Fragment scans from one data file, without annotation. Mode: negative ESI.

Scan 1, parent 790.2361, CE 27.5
61.9884/1.000 727.2416/0.023

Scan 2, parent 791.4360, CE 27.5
61.9882/0.181 65.9956/0.131 209.1183/1.000 229.0016/0.149 277.2182/0.909 290.8964/0.160 791.4374/0.233

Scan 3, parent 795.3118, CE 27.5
73.0295/0.044 99.9260/0.110 116.9287/1.000 116.9726/0.118 117.0195/0.087 117.9289/0.060

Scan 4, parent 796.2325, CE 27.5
85.0296/0.072 93.0346/0.041 96.9604/0.021 173.0458/0.026 191.0564/1.000 192.0597/0.037 353.0883/0.102

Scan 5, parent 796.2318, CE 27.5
133.0297/0.117 285.0406/0.083 297.0406/0.142 298.0480/0.085 299.0561/0.166 327.0512/1.000 328.0547/0.103 357.0619/0.248 447.0936/0.905 448.0968/0.120

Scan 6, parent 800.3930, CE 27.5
61.9884/1.000

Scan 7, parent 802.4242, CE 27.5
61.9884/1.000 80.9653/0.020

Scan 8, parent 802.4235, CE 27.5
61.9884/1.000

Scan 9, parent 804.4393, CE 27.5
61.9884/1.000 80.9652/0.046

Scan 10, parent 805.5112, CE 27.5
121.1025/0.086 125.0973/0.045 185.1184/0.119 197.1187/0.033 277.2174/0.069 291.1967/1.000 292.2004/0.095

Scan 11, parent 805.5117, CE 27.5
59.0138/0.029 71.0139/0.025 89.0245/0.020 101.0246/0.025 195.1391/0.079 223.1340/0.055 253.0930/0.164 275.2017/0.058 293.2125/1.000 294.2157/0.096

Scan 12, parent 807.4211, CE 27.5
61.9884/0.308 71.0139/0.093 78.9860/0.080 79.9575/0.168 80.9652/0.958 94.9810/0.232 134.9763/0.076 164.9865/0.130 225.0079/0.227 807.4215/1.000

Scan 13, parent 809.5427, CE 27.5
125.0975/0.027 185.1184/0.071 197.1184/0.020 279.2333/0.057 293.2125/1.000 294.2159/0.097

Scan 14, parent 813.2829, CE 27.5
133.0298/0.113 297.0404/0.168 298.0474/0.100 299.0563/0.184 327.0512/0.996 328.0549/0.096 357.0619/0.263 365.1817/0.285 447.0936/1.000 448.0969/0.138

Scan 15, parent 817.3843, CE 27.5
59.0139/1.000 61.9883/0.188 71.0139/0.025 80.9653/0.022 141.0172/0.538 277.2175/0.064 359.2196/0.042 397.1352/0.093 419.1165/0.026 437.1284/0.037

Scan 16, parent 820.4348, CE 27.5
61.9883/1.000

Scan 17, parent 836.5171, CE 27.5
61.9884/1.000

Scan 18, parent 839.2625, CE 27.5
96.9602/0.568 133.0297/0.114 284.0326/0.099 297.0407/0.148 299.0561/0.176 327.0510/1.000 328.0547/0.109 357.0617/0.264 447.0934/0.956 448.0966/0.127

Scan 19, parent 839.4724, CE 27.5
61.9883/1.000 116.9286/0.868 196.8000/0.551 251.2011/0.562 277.2185/0.681 307.1917/0.609 314.2558/0.564 380.0684/0.506

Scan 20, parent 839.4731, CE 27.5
61.9883/0.300 80.9653/0.373 96.9604/0.324 277.2172/1.000 289.1812/0.524 321.2220/0.181 357.6789/0.209 615.3298/0.231

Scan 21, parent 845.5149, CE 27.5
61.9884/1.000 782.5200/0.047

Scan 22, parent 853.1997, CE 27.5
151.0039/0.223 179.0351/0.166 271.0249/0.241 299.0200/0.649 314.0434/0.605 329.0669/1.000 461.0881/0.819 493.1147/0.536 523.1249/0.603 853.1988/0.473

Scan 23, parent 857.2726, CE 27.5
67.0190/0.043 93.0347/0.278 111.0453/0.042 134.0376/0.166 137.0247/0.048 155.0350/0.040 173.0456/1.000 191.0563/0.095 193.0506/0.144 367.1036/0.292

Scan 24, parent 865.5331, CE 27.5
97.0296/0.053 101.0246/0.039 171.1028/0.037 235.0826/0.062 253.0931/0.159 277.2175/1.000 278.2209/0.090 291.1970/0.259 309.2075/0.637 310.2126/0.051

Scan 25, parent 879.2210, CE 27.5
133.0296/0.100 284.0325/0.093 297.0405/0.144 298.0479/0.075 299.0561/0.178 327.0511/1.000 328.0543/0.074 357.0617/0.254 447.0935/0.891 448.0965/0.095

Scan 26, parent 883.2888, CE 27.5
135.0454/0.127 163.0403/0.760 164.0436/0.036 178.0637/0.720 179.0671/0.032 193.0871/1.000 194.0905/0.048

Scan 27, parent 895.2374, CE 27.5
71.0139/0.031 85.0297/0.022 108.0219/0.275 109.0299/0.070 152.0117/0.533 153.0174/0.024 163.0400/0.023 447.1147/1.000 448.1180/0.088

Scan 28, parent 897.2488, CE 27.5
133.0298/0.178 297.0409/0.148 299.0554/0.214 327.0512/1.000 328.0547/0.439 329.0569/0.222 357.0617/0.242 447.0938/0.811 448.0969/0.449 449.0988/0.305

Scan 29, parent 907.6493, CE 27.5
83.0503/0.024 127.1130/0.028 171.1031/0.024 209.1182/0.022 211.1341/0.072 225.1613/0.022 229.1445/1.000 230.1479/0.047 677.4971/0.331 678.5003/0.057

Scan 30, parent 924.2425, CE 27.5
132.0218/0.270 134.0377/0.123 160.0167/1.000 161.0229/0.063 175.0401/0.913 193.0507/0.110 801.2225/0.062 819.2381/0.063 861.2471/0.380 862.2482/0.092

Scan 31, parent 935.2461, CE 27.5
153.0196/0.297 168.0429/0.345 183.0664/0.275 297.0404/0.176 299.0559/0.193 327.0511/1.000 357.0618/0.260 383.1352/0.247 447.0936/0.852 549.1254/0.349

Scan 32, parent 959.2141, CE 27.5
79.9575/0.049 96.9603/1.000

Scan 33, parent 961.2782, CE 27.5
264.0793/0.154 271.0248/0.193 285.0407/0.211 299.0200/0.472 313.0356/0.280 314.0435/0.459 323.0929/0.196 329.0670/1.000 637.1779/0.890 961.2756/0.320

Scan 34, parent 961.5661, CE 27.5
78.9591/0.063 110.9856/0.044 167.0113/0.020 185.0222/0.036 277.2174/1.000 278.2208/0.064 445.2364/0.462 446.2403/0.040

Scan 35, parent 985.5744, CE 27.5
71.0139/0.050 89.0246/0.041 101.0246/0.040 247.2070/0.046 277.2176/0.107 291.1968/0.190 309.2073/1.000 310.2109/0.053 397.1352/0.177 415.1454/0.059

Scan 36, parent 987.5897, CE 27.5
71.0139/0.021 195.1392/0.084 277.2175/0.040 293.2123/0.070 311.2231/1.000 312.2256/0.049 397.1350/0.065 415.1454/0.022

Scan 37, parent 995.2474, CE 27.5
133.0296/0.106 284.0329/0.093 297.0408/0.155 298.0482/0.097 299.0561/0.197 327.0511/1.000 341.1031/0.189 357.0616/0.264 413.1244/0.269 447.0935/0.869

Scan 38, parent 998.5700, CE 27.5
104.9413/0.833 111.0137/0.813 278.2200/0.883 300.8616/0.854 370.1316/1.000

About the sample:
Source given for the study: Phyllostachys edulis
Instrument: Q Exactive
Title: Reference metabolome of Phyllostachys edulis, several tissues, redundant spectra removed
